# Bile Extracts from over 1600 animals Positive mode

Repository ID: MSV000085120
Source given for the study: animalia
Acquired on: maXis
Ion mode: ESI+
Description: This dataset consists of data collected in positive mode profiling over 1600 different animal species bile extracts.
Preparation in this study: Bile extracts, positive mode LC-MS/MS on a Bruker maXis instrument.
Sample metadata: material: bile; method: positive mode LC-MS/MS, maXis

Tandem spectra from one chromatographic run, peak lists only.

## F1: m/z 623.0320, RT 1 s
**DOMINANT, >50%** 540.006 / 623.031
**MAJOR, 15-50%** 477.989 / 558.017 / 475.992 / 393.968 / 455.986 / 413.975 / 415.969
**MINOR, 4-15%** 331.952 / 541.012 / 351.956 / 289.943 / 457.979 / 290.927 / 311.949 / 291.938 / 559.017 / 353.956 / 333.948 / 125.993 / 373.967 / 395.970 / 478.993
**TRACE, <4%** 248.981 / 267.942 / 391.979 / 287.948

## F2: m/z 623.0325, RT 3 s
**DOMINANT, >50%** 540.007 / 623.033
**MAJOR, 15-50%** 477.989 / 558.017 / 475.991 / 393.970 / 455.985
**MINOR, 4-15%** 413.976 / 415.972 / 331.953 / 541.007 / 351.960 / 289.943 / 457.986 / 373.962 / 290.930 / 478.985 / 353.960 / 333.952 / 311.945
**TRACE, <4%** 292.919 / 269.936 / 352.938 / 291.940 / 274.932 / 309.955 / 416.958 / 395.966

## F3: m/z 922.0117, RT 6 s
**DOMINANT, >50%** 301.139 / 922.010
**MINOR, 4-15%** 302.146 / 301.088 / 302.110 / 303.136 / 789.988 / 644.014 / 624.042

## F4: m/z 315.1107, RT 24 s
**DOMINANT, >50%** 210.071 / 251.099 / 220.078 / 122.071
**MAJOR, 15-50%** 252.102 / 192.060 / 139.105 / 123.076 / 221.086 / 183.062 / 137.076
**MINOR, 4-15%** 191.127 / 221.135 / 179.054 / 211.058 / 234.059 / 174.098 / 205.112 / 140.079 / 253.082 / 161.086 / 233.099 / 243.107 / 269.102 / 139.068 / 222.054 / 123.050 / 152.052

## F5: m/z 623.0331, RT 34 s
**DOMINANT, >50%** 540.006 / 623.034
**MAJOR, 15-50%** 558.019 / 477.988 / 393.970 / 475.995 / 455.989 / 413.979
**MINOR, 4-15%** 541.009 / 415.970 / 331.953 / 351.956 / 289.937 / 290.929 / 457.983 / 395.965 / 373.964 / 333.948 / 291.938 / 478.989 / 353.952 / 559.011 / 329.951 / 476.996 / 311.950 / 292.929 / 269.934 / 247.933

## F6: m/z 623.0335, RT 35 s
**DOMINANT, >50%** 540.007 / 623.035
**MAJOR, 15-50%** 477.987 / 558.012 / 475.995 / 455.988 / 393.970 / 415.968
**MINOR, 4-15%** 413.975 / 331.950 / 541.009 / 125.991 / 351.962 / 373.963 / 290.925 / 559.022 / 329.958 / 395.967 / 539.894 / 457.991 / 478.988 / 602.026 / 289.935
**TRACE, <4%** 557.938 / 394.974 / 291.931 / 353.954 / 311.941

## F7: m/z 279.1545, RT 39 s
**DOMINANT, >50%** 149.024
**MINOR, 4-15%** 150.027 / 205.105 / 105.035 / 221.004 / 233.133 / 191.088 / 121.023 / 179.087 / 218.107 / 122.061 / 191.073 / 221.119 / 137.084 / 120.102 / 201.912
**TRACE, <4%** 120.058

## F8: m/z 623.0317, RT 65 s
**DOMINANT, >50%** 540.006 / 623.034
**MAJOR, 15-50%** 477.989 / 558.020 / 475.992 / 393.969 / 455.986
**MINOR, 4-15%** 413.975 / 415.976 / 541.005 / 351.958 / 331.955 / 289.942 / 457.981 / 353.956 / 287.949 / 559.023 / 333.946 / 478.991 / 269.933 / 291.939 / 373.962
**TRACE, <4%** 290.929 / 311.949 / 245.937 / 248.980 / 395.954 / 329.951

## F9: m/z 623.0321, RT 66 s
**DOMINANT, >50%** 540.006 / 623.032
**MAJOR, 15-50%** 477.988 / 558.017 / 393.969 / 475.991 / 455.989 / 415.972
**MINOR, 4-15%** 413.976 / 541.008 / 331.953 / 289.945 / 351.959 / 457.983 / 353.951 / 269.937 / 287.945 / 311.949 / 478.991 / 291.936 / 373.962 / 333.943
**TRACE, <4%** 125.991 / 349.961 / 290.926 / 352.943 / 245.935 / 411.982

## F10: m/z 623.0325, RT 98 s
**DOMINANT, >50%** 623.032 / 540.008
**MAJOR, 15-50%** 477.987 / 558.021 / 393.972 / 475.995 / 455.987 / 413.971
**MINOR, 4-15%** 415.972 / 541.003 / 331.954 / 351.961 / 289.943 / 395.963 / 457.984 / 373.962 / 333.948 / 478.978 / 291.938 / 290.929
**TRACE, <4%** 416.960 / 353.948 / 371.970 / 287.934 / 245.936 / 204.977 / 168.005 / 354.935

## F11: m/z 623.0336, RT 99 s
**DOMINANT, >50%** 540.004 / 623.034
**MAJOR, 15-50%** 558.019 / 477.987 / 455.987 / 475.994 / 393.970 / 415.973
**MINOR, 4-15%** 413.978 / 351.960 / 331.953 / 541.010 / 289.948 / 457.987 / 478.984 / 287.947 / 290.926 / 329.959 / 291.936 / 395.965 / 411.978 / 245.935
**TRACE, <4%** 352.936 / 476.986 / 333.950 / 349.961 / 353.951 / 125.992

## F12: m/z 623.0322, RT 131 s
**DOMINANT, >50%** 540.006 / 623.032
**MAJOR, 15-50%** 477.988 / 558.018 / 455.990 / 475.993 / 393.970 / 413.974 / 415.974
**MINOR, 4-15%** 331.954 / 541.010 / 351.960 / 287.949 / 395.966 / 289.940 / 353.956 / 291.940 / 457.982 / 373.961 / 391.971 / 269.936 / 478.976 / 290.927 / 559.012 / 329.957 / 411.981 / 204.974
**TRACE, <4%** 352.940

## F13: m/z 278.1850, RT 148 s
**DOMINANT, >50%** 149.025 / 124.088 / 204.043
**MAJOR, 15-50%** 108.046 / 156.012 / 213.117
**MINOR, 4-15%** 150.025 / 125.090 / 186.030 / 117.078 / 122.069 / 205.044 / 110.068 / 121.026 / 109.047 / 179.067 / 95.070 / 105.045 / 233.139 / 178.066
**TRACE, <4%** 137.034 / 204.172 / 107.050 / 108.014 / 110.054 / 105.067 / 121.058 / 203.060

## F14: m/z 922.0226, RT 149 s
**DOMINANT, >50%** 301.072 / 922.011 / 301.141
**MAJOR, 15-50%** 302.073
**MINOR, 4-15%** 643.968 / 302.136 / 772.253 / 774.636 / 303.070 / 643.907 / 301.965 / 334.078

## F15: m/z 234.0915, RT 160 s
**DOMINANT, >50%** 231.056 / 181.088
**MAJOR, 15-50%** 163.072 / 126.024 / 231.017 / 157.968
**MINOR, 4-15%** 166.991 / 172.099 / 215.054 / 135.113

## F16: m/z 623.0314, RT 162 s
**DOMINANT, >50%** 540.008 / 623.031
**MAJOR, 15-50%** 477.987 / 558.017 / 393.973 / 475.993 / 413.969 / 455.986
**MINOR, 4-15%** 331.955 / 415.974 / 541.010 / 289.940 / 351.961 / 478.993 / 287.949 / 269.937 / 353.956 / 329.961 / 457.985 / 291.939 / 373.956 / 290.930 / 333.949 / 352.950 / 559.032
**TRACE, <4%** 371.961 / 245.938 / 125.995

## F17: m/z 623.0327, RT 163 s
**DOMINANT, >50%** 540.006 / 623.035
**MAJOR, 15-50%** 477.987 / 558.017 / 393.971 / 475.996 / 455.986 / 415.976 / 331.954
**MINOR, 4-15%** 413.975 / 541.004 / 351.956 / 457.986 / 289.939 / 287.952 / 333.949 / 349.967 / 559.025 / 353.954 / 291.934 / 329.959 / 269.942 / 125.992 / 290.929 / 391.972 / 311.944 / 478.979 / 373.961

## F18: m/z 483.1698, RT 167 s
**DOMINANT, >50%** 348.134 / 455.136 / 360.170
**MAJOR, 15-50%** 376.169 / 349.135 / 456.147 / 330.124 / 332.138
**MINOR, 4-15%** 299.099 / 385.211 / 483.173 / 328.127 / 361.175 / 306.122 / 451.132 / 356.160 / 275.079 / 261.088 / 229.074 / 359.149 / 246.126 / 358.170 / 465.140 / 358.149 / 257.079 / 309.117 / 338.145 / 155.131

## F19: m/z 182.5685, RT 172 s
**DOMINANT, >50%** 161.052 / 163.068 / 163.048 / 175.064 / 134.063 / 174.062 / 176.054
**MAJOR, 15-50%** 154.073 / 151.985 / 103.061 / 95.052 / 131.972 / 140.942 / 168.081 / 180.036 / 130.967

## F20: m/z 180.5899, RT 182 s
**DOMINANT, >50%** 149.024 / 163.038
**MAJOR, 15-50%** 135.044 / 133.030
**MINOR, 4-15%** 150.024 / 121.019 / 163.068 / 148.978 / 113.969 / 164.048 / 124.083 / 167.035 / 120.088 / 162.065 / 176.037

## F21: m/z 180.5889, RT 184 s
**DOMINANT, >50%** 149.025 / 163.041
**MAJOR, 15-50%** 121.030 / 149.001
**MINOR, 4-15%** 150.028 / 133.029 / 135.030 / 135.047 / 121.098 / 164.074 / 131.968 / 136.077 / 104.995

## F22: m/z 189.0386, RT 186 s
**DOMINANT, >50%** 169.035
**MAJOR, 15-50%** 167.059
**MINOR, 4-15%** 151.024 / 170.038 / 149.044 / 134.017 / 133.012 / 98.987 / 123.085

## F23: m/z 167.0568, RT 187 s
**DOMINANT, >50%** 151.028
**MAJOR, 15-50%** 167.058 / 133.017 / 137.991
**MINOR, 4-15%** 153.036

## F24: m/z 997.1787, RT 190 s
**DOMINANT, >50%** 376.162
**MAJOR, 15-50%** 377.163
**MINOR, 4-15%** 359.162 / 315.170 / 330.161 / 360.165
**TRACE, <4%** 261.088 / 359.113 / 358.146 / 314.169 / 344.149 / 636.273 / 686.496 / 315.105 / 674.395 / 332.163 / 378.151 / 331.158 / 658.617 / 377.072

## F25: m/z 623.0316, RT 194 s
**DOMINANT, >50%** 540.005 / 623.031
**MAJOR, 15-50%** 477.988 / 558.017 / 393.969 / 475.993 / 455.987 / 413.972 / 415.975
**MINOR, 4-15%** 331.954 / 541.009 / 351.960 / 289.946 / 333.943 / 269.934 / 353.952 / 287.949 / 290.927 / 457.981 / 395.965 / 478.985 / 311.946 / 352.947 / 309.950 / 291.938 / 373.962 / 329.958 / 204.978

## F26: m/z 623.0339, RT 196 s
**DOMINANT, >50%** 540.007 / 623.031
**MAJOR, 15-50%** 477.990 / 558.016 / 393.971 / 475.992 / 455.989 / 415.973
**MINOR, 4-15%** 541.013 / 413.981 / 331.947 / 351.958 / 289.945 / 353.954 / 478.983 / 333.940 / 352.942 / 290.927 / 457.987 / 311.945 / 291.937 / 391.968 / 477.896 / 395.967 / 269.933 / 373.958
**TRACE, <4%** 329.959 / 287.950

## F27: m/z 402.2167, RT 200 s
**DOMINANT, >50%** 360.169
**MAJOR, 15-50%** 316.180 / 316.164 / 361.166 / 245.113 / 360.107
**MINOR, 4-15%** 342.154 / 327.077 / 158.098 / 343.167 / 167.015 / 317.190 / 302.126 / 290.081 / 289.094 / 131.075 / 332.114 / 262.957 / 160.951 / 257.075 / 316.123 / 249.064 / 311.918

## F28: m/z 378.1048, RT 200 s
**DOMINANT, >50%** 334.116
**MAJOR, 15-50%** 217.046 / 335.124 / 330.162
**MINOR, 4-15%** 235.056 / 331.166 / 334.052 / 300.148 / 245.070 / 263.072 / 217.095 / 335.104 / 247.051 / 298.102 / 330.109 / 270.069 / 230.042 / 231.091 / 243.146 / 217.021 / 257.109 / 264.086 / 309.079 / 185.950 / 110.073 / 316.102 / 306.134 / 120.079

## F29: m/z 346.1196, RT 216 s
**DOMINANT, >50%** 346.115
**MAJOR, 15-50%** 217.042 / 328.108
**MINOR, 4-15%** 166.124 / 235.051 / 224.105 / 305.077 / 287.068 / 330.124 / 327.075 / 286.063 / 252.105 / 206.116 / 230.049 / 183.084 / 304.070 / 234.038 / 329.100
**TRACE, <4%** 258.063 / 288.078 / 236.041 / 305.043 / 248.060 / 167.127 / 105.072 / 231.062 / 225.111 / 251.036

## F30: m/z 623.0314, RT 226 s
**DOMINANT, >50%** 540.008 / 623.033
**MAJOR, 15-50%** 477.991 / 558.015 / 393.971 / 475.991 / 455.983 / 413.977
**MINOR, 4-15%** 415.973 / 331.951 / 541.006 / 351.960 / 289.947 / 457.977 / 291.937 / 247.934 / 125.991 / 478.980 / 349.963 / 559.023 / 269.931
**TRACE, <4%** 329.960 / 352.941 / 416.954 / 353.956 / 395.965 / 333.949 / 311.947

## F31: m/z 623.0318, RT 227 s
**DOMINANT, >50%** 540.007 / 623.034
**MAJOR, 15-50%** 477.989 / 558.020 / 393.970 / 455.988 / 475.995 / 415.974
**MINOR, 4-15%** 331.954 / 413.978 / 541.004 / 351.959 / 289.945 / 457.986 / 287.948 / 395.965 / 125.992 / 329.959 / 333.947 / 204.974 / 478.992 / 353.958 / 274.931 / 291.939 / 311.948 / 494.008
**TRACE, <4%** 373.954 / 559.012

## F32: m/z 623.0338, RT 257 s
**DOMINANT, >50%** 623.031 / 540.006
**MAJOR, 15-50%** 477.988 / 558.017 / 393.971 / 475.996 / 455.987 / 413.977
**MINOR, 4-15%** 415.969 / 331.957 / 541.010 / 289.941 / 351.959 / 457.980 / 269.937 / 478.985 / 287.950 / 373.961 / 353.955 / 311.948
**TRACE, <4%** 290.925 / 352.945 / 333.949 / 291.935 / 559.008 / 395.969

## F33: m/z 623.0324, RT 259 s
**DOMINANT, >50%** 623.032 / 540.007
**MAJOR, 15-50%** 477.988 / 558.019 / 475.992 / 455.986 / 393.970 / 413.975
**MINOR, 4-15%** 415.971 / 541.012 / 331.955 / 351.957 / 457.986 / 289.942 / 478.989 / 395.965 / 504.314 / 287.949 / 353.958 / 125.994
**TRACE, <4%** 373.964 / 349.966 / 559.018 / 269.936 / 290.928

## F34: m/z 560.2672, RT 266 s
**DOMINANT, >50%** 560.259
**MAJOR, 15-50%** 504.324 / 126.022 / 213.166 / 250.114 / 159.121 / 505.320 / 145.104 / 173.130 / 185.131 / 255.210 / 379.305 / 109.101 / 187.147 / 422.231
**MINOR, 4-15%** 208.065 / 161.133 / 227.185 / 199.150 / 297.222 / 147.119 / 209.132 / 379.259 / 172.122 / 171.121 / 251.097 / 215.185 / 271.214

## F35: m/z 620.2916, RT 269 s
**DOMINANT, >50%** 540.005
**MAJOR, 15-50%** 477.989 / 558.018 / 475.995 / 393.969 / 455.988
**MINOR, 4-15%** 413.981 / 331.953 / 415.973 / 351.958 / 541.012 / 618.302 / 289.941 / 457.983 / 311.950 / 478.983 / 287.946 / 353.957 / 559.027 / 291.939
**TRACE, <4%** 504.313 / 494.002 / 125.993 / 333.950 / 391.972 / 292.920 / 269.941 / 329.954

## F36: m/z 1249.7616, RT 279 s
**DOMINANT, >50%** 464.281 / 482.292 / 999.605
**MAJOR, 15-50%** 500.304 / 1000.611 / 465.287 / 483.295
**MINOR, 4-15%** 501.307 / 1001.602 / 466.282 / 484.284 / 1002.611 / 981.598 / 502.304 / 1000.479
**TRACE, <4%** 982.608 / 983.595 / 1003.620 / 466.212 / 485.294

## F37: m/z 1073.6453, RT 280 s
**DOMINANT, >50%** 520.309 / 538.318
**MAJOR, 15-50%** 521.311 / 539.324
**MINOR, 4-15%** 556.328 / 464.281 / 522.308 / 540.323 / 465.285
**TRACE, <4%** 557.325 / 574.342 / 482.301 / 539.245 / 502.295 / 523.306

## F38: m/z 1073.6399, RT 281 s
**DOMINANT, >50%** 520.310 / 538.319
**MAJOR, 15-50%** 521.312 / 539.323 / 464.284
**MINOR, 4-15%** 556.331 / 522.303 / 540.314 / 482.295 / 557.335 / 465.284 / 502.302 / 574.333
**TRACE, <4%** 538.219 / 253.197 / 597.331 / 523.288 / 410.202

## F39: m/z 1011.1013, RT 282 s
**DOMINANT, >50%** 464.279 / 522.284
**MAJOR, 15-50%** 482.290 / 465.292 / 523.293 / 500.305
**MINOR, 4-15%** 483.299 / 504.272 / 466.290 / 524.280 / 999.605 / 1000.611 / 501.304 / 482.196 / 522.168
**TRACE, <4%** 464.174 / 505.273 / 1001.606 / 484.302 / 525.280 / 339.260 / 467.287 / 502.285 / 486.266 / 462.265

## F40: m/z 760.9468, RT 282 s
**DOMINANT, >50%** 464.282 / 522.285
**MAJOR, 15-50%** 465.283 / 504.274 / 486.263 / 523.294
**MINOR, 4-15%** 482.291 / 466.278 / 523.254 / 505.278 / 487.280 / 506.282 / 483.293
**TRACE, <4%** 524.293 / 500.304 / 339.273 / 189.165 / 148.004 / 465.205 / 524.265 / 488.272 / 483.247 / 504.184

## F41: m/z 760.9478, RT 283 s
**DOMINANT, >50%** 464.284 / 522.288
**MAJOR, 15-50%** 465.284 / 504.278 / 482.293 / 523.288 / 486.259
**MINOR, 4-15%** 487.268 / 466.280 / 464.188 / 148.006 / 522.214 / 500.299 / 524.285 / 504.206 / 355.071 / 302.143 / 486.195 / 505.273 / 506.279 / 167.060 / 483.254 / 299.038 / 465.195 / 208.054 / 487.202 / 538.252 / 201.158

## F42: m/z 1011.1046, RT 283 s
**DOMINANT, >50%** 464.282 / 522.284
**MAJOR, 15-50%** 482.294 / 465.291 / 523.283 / 500.314 / 483.285
**MINOR, 4-15%** 466.282 / 504.278 / 524.302 / 500.274 / 504.250 / 486.252 / 999.557 / 1000.616 / 999.609 / 501.307 / 464.173 / 516.232 / 523.193 / 502.299 / 521.252
**TRACE, <4%** 467.295 / 502.263 / 981.541 / 505.269

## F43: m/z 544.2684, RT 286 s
**DOMINANT, >50%** 544.271
**TRACE, <4%** 538.253 / 248.082 / 542.232 / 493.988 / 526.271 / 506.281 / 175.149 / 541.237 / 369.065 / 126.029 / 462.340 / 148.007 / 269.169 / 421.216 / 461.313 / 527.250 / 97.105 / 135.114 / 383.302 / 283.213 / 508.258 / 142.909 / 187.020 / 347.245

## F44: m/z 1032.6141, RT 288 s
**DOMINANT, >50%** 464.282
**MAJOR, 15-50%** 465.286
**MINOR, 4-15%** 482.297 / 417.336 / 483.300 / 500.305 / 466.280 / 417.305 / 465.217
**TRACE, <4%** 952.603 / 484.298 / 502.308 / 339.269 / 522.283 / 399.278 / 339.239 / 462.265 / 399.334 / 506.291

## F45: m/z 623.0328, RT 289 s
**DOMINANT, >50%** 540.006 / 623.034
**MAJOR, 15-50%** 477.987 / 558.016 / 393.970 / 455.988 / 475.993 / 413.977
**MINOR, 4-15%** 541.008 / 415.972 / 331.954 / 351.963 / 289.942 / 457.987 / 478.983 / 333.948 / 287.946 / 329.958 / 290.923 / 373.965 / 248.981 / 125.993 / 559.027 / 291.936 / 353.956
**TRACE, <4%** 247.930 / 349.966 / 311.948

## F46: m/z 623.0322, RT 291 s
**DOMINANT, >50%** 623.032 / 540.006
**MAJOR, 15-50%** 477.987 / 558.015 / 455.988 / 475.991 / 393.968 / 415.973
**MINOR, 4-15%** 413.978 / 541.011 / 331.955 / 351.958 / 289.942 / 457.986 / 395.968 / 353.955 / 478.974 / 373.962
**TRACE, <4%** 329.958 / 333.946 / 125.992 / 291.940 / 559.012

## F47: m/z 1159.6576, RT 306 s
**DOMINANT, >50%** 602.310 / 522.321
**MAJOR, 15-50%** 603.312 / 580.326 / 523.324 / 581.329
**MINOR, 4-15%** 604.303 / 540.332 / 524.322 / 582.334 / 562.325 / 1159.647 / 544.315 / 520.288 / 582.243 / 504.315 / 602.122
**TRACE, <4%** 602.174 / 563.309 / 605.290 / 600.283 / 505.304 / 1083.624 / 525.342 / 564.320 / 605.318 / 523.259 / 524.275

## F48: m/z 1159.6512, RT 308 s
**DOMINANT, >50%** 602.309
**MAJOR, 15-50%** 522.322 / 603.311 / 580.325 / 523.327
**MINOR, 4-15%** 604.316 / 581.324 / 1159.648 / 544.310 / 562.296 / 582.331 / 564.319 / 563.309 / 504.311 / 600.285 / 562.330
**TRACE, <4%** 602.173 / 540.343 / 1083.594 / 523.279 / 596.299 / 545.221 / 558.346 / 1126.564 / 243.211 / 560.294 / 565.336 / 601.489

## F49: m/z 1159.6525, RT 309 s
**DOMINANT, >50%** 602.309
**MAJOR, 15-50%** 522.329 / 603.311
**MINOR, 4-15%** 580.309 / 523.328 / 581.332 / 600.275 / 604.321 / 562.297 / 602.222 / 605.306 / 602.139 / 544.307 / 581.285 / 1159.641 / 540.324
**TRACE, <4%** 584.324 / 538.325 / 596.234 / 550.299 / 215.183 / 283.210 / 540.395 / 582.271 / 563.318

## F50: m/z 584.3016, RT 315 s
**DOMINANT, >50%** 584.298
**MINOR, 4-15%** 582.283
**TRACE, <4%** 582.210 / 558.043 / 472.321 / 148.002 / 527.309 / 199.029 / 546.300 / 548.250 / 566.254 / 564.272 / 396.298 / 317.094 / 545.318 / 538.258 / 528.283 / 284.044 / 524.257 / 184.079

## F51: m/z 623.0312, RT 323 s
**DOMINANT, >50%** 540.007 / 623.032
**MAJOR, 15-50%** 477.989 / 558.017 / 475.993 / 455.988 / 393.970
**MINOR, 4-15%** 415.969 / 413.977 / 541.011 / 331.951 / 351.959 / 289.942 / 457.983 / 478.980 / 353.957 / 329.959 / 290.928 / 311.945 / 395.968 / 269.940 / 333.949 / 287.945 / 274.932 / 559.019
**TRACE, <4%** 539.882 / 291.941 / 125.993
